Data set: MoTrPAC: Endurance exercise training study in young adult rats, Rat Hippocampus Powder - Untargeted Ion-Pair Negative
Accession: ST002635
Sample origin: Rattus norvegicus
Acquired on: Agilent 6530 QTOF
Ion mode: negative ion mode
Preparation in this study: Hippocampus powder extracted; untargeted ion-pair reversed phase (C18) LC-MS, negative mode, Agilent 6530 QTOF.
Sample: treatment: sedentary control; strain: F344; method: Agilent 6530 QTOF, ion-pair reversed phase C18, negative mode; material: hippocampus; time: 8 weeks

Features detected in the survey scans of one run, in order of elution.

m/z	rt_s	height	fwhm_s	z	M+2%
817.051	812	2.3e3	41	-	-
805.046	812	2.3e3	35	-	-
753.048	812	2.3e3	40	1	-
729.043	812	2.3e3	41	1	-
707.040	812	2.1e3	34	-	-
799.044	812	2.1e3	11	-	-
813.046	812	2.1e3	26	-	-
865.058	812	2.0e3	36	1	-
659.034	812	1.9e3	57	-	-
637.016	812	1.9e3	16	-	-
857.042	812	1.7e3	23	-	-
732.049	812	1.5e3	14	-	-
925.072	812	1.4e3	8	-	-
923.074	812	1.4e3	11	-	-
935.060	812	1.4e3	32	-	-
591.021	812	1.3e3	13	-	-
896.060	812	1.3e3	22	-	-
607.025	812	1.3e3	19	-	-
816.053	812	1.2e3	13	-	-
941.066	812	9.9e2	20	-	-
967.049	812	9.2e2	6	-	-
733.039	813	2.9e3	38	-	-
683.031	813	2.8e3	30	1	-
669.039	813	2.4e3	6	-	-
785.049	813	2.3e3	32	-	-
645.028	813	2.1e3	21	1	92
845.050	813	1.9e3	39	-	-
627.026	813	1.8e3	27	-	-
859.040	813	1.7e3	22	-	-
703.044	813	1.7e3	10	-	-
889.063	813	1.7e3	34	-	-
784.053	813	1.6e3	18	-	-
387.026	813	1.4e3	46	-	-
742.046	813	1.4e3	23	-	-
808.044	813	1.3e3	11	-	-
327.199	813	1.3e3	9	-	-
722.048	813	1.2e3	8	-	-
682.029	813	1.2e3	19	-	-
700.031	813	1.2e3	19	-	-
609.031	813	1.1e3	10	-	-
894.073	813	1.1e3	10	-	-
768.098	813	9.8e2	10	-	-
795.043	814	2.6e3	22	-	-
749.042	814	2.5e3	24	1	-
773.044	814	2.4e3	20	-	-
709.036	814	2.4e3	42	1	-
809.044	814	2.4e3	31	-	-
801.046	814	2.3e3	40	-	-
831.054	814	2.2e3	19	-	-
619.023	814	1.9e3	39	-	-
633.025	814	1.9e3	18	-	-
327.195	814	1.9e3	25	-	-
691.042	814	1.9e3	28	-	-
625.028	814	1.8e3	8	-	-
875.062	814	1.6e3	20	-	-
781.049	814	1.6e3	37	-	-
864.065	814	1.5e3	32	-	-
822.058	814	1.5e3	6	-	-
768.048	814	1.5e3	43	-	-
790.037	814	1.4e3	11	-	-
923.054	814	1.4e3	10	-	-
933.063	814	1.3e3	14	-	-
724.043	814	1.3e3	15	-	-
617.082	814	1.3e3	9	-	-
686.030	814	1.3e3	17	-	-
919.046	814	1.2e3	6	-	-
654.037	814	1.2e3	25	-	-
916.048	814	1.1e3	8	-	-
622.045	814	1.0e3	9	-	-
447.134	815	4.1e3	6	-	-
715.038	815	3.5e3	28	-	-
765.047	815	2.8e3	9	-	-
777.037	815	2.6e3	43	-	-
771.037	815	2.5e3	34	-	-
837.048	815	2.4e3	35	1	-
811.052	815	2.4e3	24	-	-
695.034	815	2.4e3	37	-	-
725.041	815	2.1e3	38	-	-
677.036	815	2.1e3	21	-	-
855.054	815	2.0e3	47	-	-
841.044	815	2.0e3	23	-	-
879.050	815	1.8e3	19	-	-
877.058	815	1.8e3	18	-	-
911.060	815	1.8e3	11	-	-
794.057	815	1.4e3	12	-	-
708.043	815	1.4e3	15	-	-
513.995	815	1.4e3	24	-	-
704.057	815	1.3e3	22	-	-
532.112	815	1.2e3	6	-	-
888.060	815	1.2e3	18	-	-
912.074	815	1.2e3	12	-	-
955.067	815	1.2e3	27	-	-
510.131	815	1.2e3	5	-	-
571.014	815	1.1e3	16	-	-
909.054	815	1.1e3	7	-	-
577.024	815	9.8e2	16	-	-
755.045	816	2.5e3	42	1	-
815.049	816	2.4e3	24	-	-
775.044	816	2.4e3	29	-	-
671.028	816	2.1e3	12	1	94
830.061	816	1.5e3	25	-	-
806.052	816	1.4e3	31	-	-
907.057	816	1.3e3	43	-	-
636.032	816	1.2e3	10	-	-
929.060	816	1.1e3	18	-	-
700.043	816	1.1e3	10	-	-
632.031	816	9.7e2	15	-	-
949.066	816	9.3e2	12	-	-
787.043	817	3.0e3	28	-	-
729.031	817	2.6e3	14	-	-
743.040	817	2.5e3	22	1	95
661.033	817	2.2e3	12	-	-
827.050	817	2.2e3	43	1	-
835.058	817	2.1e3	14	-	-
823.053	817	2.1e3	30	-	-
847.055	817	2.0e3	23	1	101
702.057	817	2.0e3	9	-	-
871.053	817	1.8e3	17	-	-
812.045	817	1.8e3	16	-	-
873.056	817	1.8e3	18	-	-
885.048	817	1.7e3	15	-	-
685.043	817	1.6e3	10	-	-
881.052	817	1.6e3	37	1	-
752.047	817	1.6e3	28	-	-
758.056	817	1.6e3	25	-	-
764.052	817	1.5e3	22	-	-
774.043	817	1.5e3	31	-	-
690.044	817	1.4e3	26	-	-
872.046	817	1.4e3	13	-	-
626.020	817	1.2e3	11	-	-
842.059	817	1.2e3	8	-	-
555.017	817	1.2e3	21	-	-
611.026	817	1.1e3	17	-	-
884.061	817	1.1e3	13	-	-
616.027	817	9.9e2	6	-	-
445.200	818	3.5e3	5	-	-
793.051	818	2.5e3	21	-	-
693.037	818	2.1e3	22	1	-
735.046	818	1.9e3	24	-	-
899.067	818	1.8e3	14	-	-
810.047	818	1.7e3	34	-	-
891.064	818	1.5e3	12	-	-
840.052	818	1.5e3	19	-	-
772.041	818	1.5e3	22	-	-
832.054	818	1.4e3	20	-	-
664.027	818	1.2e3	8	-	-
939.052	818	1.1e3	12	-	-
640.046	818	9.7e2	6	-	-
644.036	818	9.6e2	7	-	-
789.045	819	2.6e3	22	-	-
739.042	819	2.5e3	22	1	100
791.048	819	2.4e3	40	-	-
829.054	819	2.4e3	33	-	-
719.039	819	2.3e3	41	1	106
797.048	819	2.3e3	47	1	99
781.044	819	2.2e3	8	-	-
833.058	819	2.0e3	17	-	-
901.063	819	1.9e3	12	-	-
800.064	819	1.7e3	13	-	-
816.063	819	1.6e3	6	-	-
613.020	819	1.4e3	9	-	-
706.040	819	1.4e3	12	-	-
915.060	819	1.3e3	26	-	-
678.039	819	1.2e3	17	-	-
668.031	819	1.1e3	15	-	-
277.181	820	3.5e3	7	-	-
759.034	820	2.7e3	14	-	-
359.185	820	2.7e3	6	-	-
783.044	820	2.6e3	11	-	-
679.023	820	2.3e3	16	-	-
769.040	820	2.2e3	24	1	-
813.055	820	2.2e3	18	-	-
749.035	820	2.1e3	25	-	-
723.037	820	1.9e3	16	-	-
717.034	820	1.8e3	18	-	-
788.054	820	1.8e3	22	-	-
691.037	820	1.8e3	11	-	-
778.052	820	1.8e3	16	-	-
637.027	820	1.8e3	36	-	-
696.035	820	1.5e3	21	-	-
676.046	820	1.5e3	19	-	-
730.058	820	1.4e3	10	-	-
836.057	820	1.4e3	23	-	-
648.022	820	1.3e3	8	-	-
844.061	820	1.2e3	23	-	-
914.064	820	1.1e3	8	-	-
910.062	820	1.1e3	8	-	-
950.075	820	9.8e2	10	-	-
362.159	821	4.2e3	6	-	-
1166.695	821	3.3e3	23	-	-
761.039	821	2.6e3	42	-	-
757.043	821	2.6e3	48	-	-
751.042	821	2.4e3	42	-	-
869.065	821	2.2e3	27	-	-
766.050	821	2.2e3	11	-	-
853.053	821	2.2e3	34	-	-
857.059	821	2.0e3	17	-	-
863.064	821	1.8e3	8	-	-
786.054	821	1.8e3	18	-	-
834.052	821	1.8e3	51	-	-
685.025	821	1.6e3	13	-	-
776.047	821	1.5e3	32	-	-
878.056	821	1.4e3	8	-	-
880.067	821	1.4e3	24	-	-
919.052	821	1.3e3	13	-	-
931.074	821	1.3e3	7	-	-
932.070	821	1.2e3	10	-	-
656.050	821	1.2e3	6	-	-
648.037	821	1.1e3	8	-	-
692.052	821	1.0e3	9	-	-
526.166	821	1.0e3	6	-	-
779.047	822	2.4e3	30	1	-
731.034	822	2.4e3	28	-	-
803.049	822	2.2e3	32	-	-
767.042	822	2.2e3	27	-	-
789.053	822	2.1e3	8	1	-
859.054	822	1.9e3	17	-	-
772.058	822	1.8e3	14	-	-
736.047	822	1.5e3	29	-	-
712.052	822	1.5e3	16	-	-
870.056	822	1.4e3	29	-	-
903.065	822	1.4e3	20	1	-
605.015	822	1.3e3	16	-	-
722.038	822	1.3e3	8	-	-
444.160	822	1.3e3	7	-	-
381.166	822	1.1e3	8	-	-
940.063	822	1.1e3	10	-	-
973.074	822	1.1e3	16	-	-
591.017	822	1.0e3	7	-	-
943.060	822	1.0e3	4	-	-
965.067	822	9.9e2	22	-	-
925.062	822	9.7e2	10	-	-
942.063	822	9.6e2	10	-	-
719.024	823	2.1e3	31	-	-
827.041	823	2.0e3	9	-	-
808.057	823	1.7e3	19	-	-
907.076	823	1.5e3	15	-	-
814.060	823	1.5e3	7	-	-
826.063	823	1.4e3	11	-	-
699.029	824	2.0e3	23	-	-
812.054	824	1.7e3	10	-	-
816.050	824	1.5e3	10	-	-
862.055	824	1.3e3	13	-	-
718.036	824	1.2e3	19	-	-
886.075	824	1.1e3	10	-	-
678.026	824	1.1e3	13	-	-
921.105	824	9.9e2	8	-	-
894.056	824	9.7e2	14	-	-
757.526	825	3.2e3	8	-	-
763.033	825	2.2e3	33	-	-
818.060	825	1.8e3	37	-	-
854.054	825	1.8e3	21	-	-
814.041	825	1.7e3	18	-	-
784.056	825	1.4e3	8	-	-
595.999	825	1.3e3	20	-	-
892.055	825	1.2e3	18	-	-
914.081	825	1.0e3	5	-	-
995.657	826	2.5e3	3	-	-
796.498	826	2.1e3	7	-	-
821.055	826	2.1e3	10	-	-
637.015	826	1.9e3	15	-	-
782.481	826	1.9e3	8	-	-
846.057	826	1.5e3	20	-	-
887.056	826	1.5e3	8	-	-
567.388	826	1.5e3	6	-	-
762.045	826	1.4e3	28	-	-
63.994	826	1.3e3	14	-	-
585.015	826	1.3e3	27	-	-
714.033	826	1.2e3	15	-	-
916.073	826	1.1e3	11	-	-
652.040	826	9.9e2	10	-	-
525.343	827	3.5e3	6	1	-
835.570	827	2.4e3	6	-	-
804.527	827	1.7e3	5	-	-
793.522	827	1.5e3	6	-	-
746.034	827	1.4e3	14	-	-
860.053	827	1.4e3	14	-	-
876.067	827	1.3e3	22	-	-
615.017	827	1.1e3	6	-	-
961.077	827	9.2e2	8	-	-
792.052	828	1.7e3	39	-	-
802.062	828	1.5e3	10	-	-
850.068	828	1.4e3	21	-	-
909.061	828	1.3e3	8	1	-
900.077	828	1.1e3	8	-	-
923.053	828	1.1e3	11	-	-
597.014	828	1.1e3	9	-	-
901.071	828	1.0e3	9	-	-
625.026	828	9.8e2	10	-	-
658.037	828	9.4e2	10	-	-
833.045	829	2.0e3	11	-	-
699.013	829	1.7e3	12	-	-
826.046	829	1.5e3	14	-	-
840.050	829	1.5e3	18	-	-
692.035	829	1.2e3	12	-	-
671.026	829	1.2e3	7	-	-
898.066	829	1.2e3	28	-	-
886.065	829	1.0e3	6	-	-
786.058	830	1.6e3	6	-	-
722.051	830	1.5e3	9	-	-
838.061	830	1.4e3	10	-	-
717.024	830	1.4e3	13	-	-
879.057	830	1.2e3	15	-	-
888.064	830	1.1e3	18	-	-
726.031	830	1.1e3	8	-	-
901.053	830	1.1e3	11	-	-
900.057	830	1.0e3	14	-	-
911.044	830	9.8e2	9	-	-
496.308	831	2.0e3	9	-	-
774.051	831	1.7e3	9	-	-
779.034	831	1.6e3	13	-	-
759.039	831	1.4e3	17	-	-
852.057	831	1.4e3	15	-	-
677.021	831	1.3e3	5	-	-
863.074	831	1.1e3	8	-	-
401.899	832	2.7e3	78	-	-
813.043	832	2.0e3	16	-	-
287.122	832	1.7e3	4	-	-
754.046	832	1.5e3	15	-	-
843.046	832	1.4e3	7	1	-
687.016	832	1.4e3	10	-	-
796.054	832	1.3e3	7	-	-
514.360	832	1.2e3	6	-	-
493.331	832	1.0e3	8	-	-
824.054	833	1.8e3	27	1	-
766.057	833	1.5e3	13	-	-
771.049	833	1.5e3	8	-	-
647.013	833	1.4e3	10	-	-
851.043	833	1.4e3	14	-	-
756.038	833	1.3e3	14	-	-
708.039	833	1.2e3	17	-	-
919.022	833	1.2e3	9	-	-
703.019	833	1.1e3	13	-	-
551.327	833	1.0e3	5	-	-
636.012	833	9.6e2	11	-	-
367.212	834	4.3e3	6	-	-
1123.003	834	1.8e3	31	-	-
825.039	834	1.5e3	12	-	-
804.053	834	1.4e3	43	-	-
871.057	834	1.3e3	6	-	-
1163.040	834	1.2e3	8	-	-
878.054	834	1.1e3	5	-	-
866.066	834	1.1e3	11	-	-
593.016	834	1.0e3	13	-	-
1003.043	834	9.3e2	10	-	-
757.030	835	1.6e3	9	-	-
807.041	835	1.5e3	12	-	-
695.024	835	1.5e3	9	-	-
823.043	835	1.4e3	8	-	-
742.040	835	1.2e3	13	-	-
862.075	835	1.1e3	12	-	-
1101.035	835	1.1e3	9	-	-
426.260	835	1.0e3	4	-	-
1037.034	835	9.2e2	8	-	-
912.053	836	1.4e3	6	-	-
846.085	836	1.2e3	6	-	-
837.058	836	1.1e3	5	-	-
744.043	836	9.8e2	9	-	-
918.072	836	9.5e2	14	-	-
852.070	836	9.5e2	10	-	-
740.027	836	9.2e2	7	-	-
701.026	837	1.3e3	10	-	-
882.065	837	1.3e3	15	-	-
786.048	837	1.2e3	9	-	-
784.066	837	1.2e3	11	-	-
731.025	837	1.2e3	11	-	-
815.032	837	1.1e3	7	-	-
1083.063	837	1.1e3	14	-	-
667.022	837	1.0e3	11	-	-
1013.054	837	9.3e2	13	-	-
411.250	838	3.6e3	7	-	-
813.032	838	1.1e3	10	-	-
940.055	838	1.0e3	14	-	-
828.056	838	1.0e3	4	-	-
793.035	839	1.1e3	9	-	-
985.003	839	1.0e3	9	-	-
833.061	839	9.3e2	5	-	-
473.219	840	3.9e3	20	-	-
231.944	840	2.1e3	64	-	-
781.057	840	1.5e3	4	-	-
401.338	840	1.4e3	5	-	-
1047.050	840	1.3e3	10	-	-
655.012	840	1.2e3	7	-	-
100.934	840	1.0e3	8	-	-
1096.056	840	1.0e3	8	-	-
999.056	840	1.0e3	17	-	-
1003.063	840	9.4e2	13	-	-
1115.057	841	1.4e3	9	-	-
1181.064	841	1.3e3	12	-	-
1195.073	841	1.3e3	8	-	-
479.265	841	1.2e3	6	-	-
989.043	841	1.2e3	5	-	-
683.024	841	1.1e3	10	-	-
768.039	841	1.0e3	8	-	-
823.053	841	9.6e2	4	-	-
1193.068	842	1.7e3	11	-	-
1125.053	842	1.5e3	11	-	-
1189.066	842	1.4e3	10	-	-
1138.061	842	1.2e3	6	-	-
554.008	842	1.2e3	57	-	-
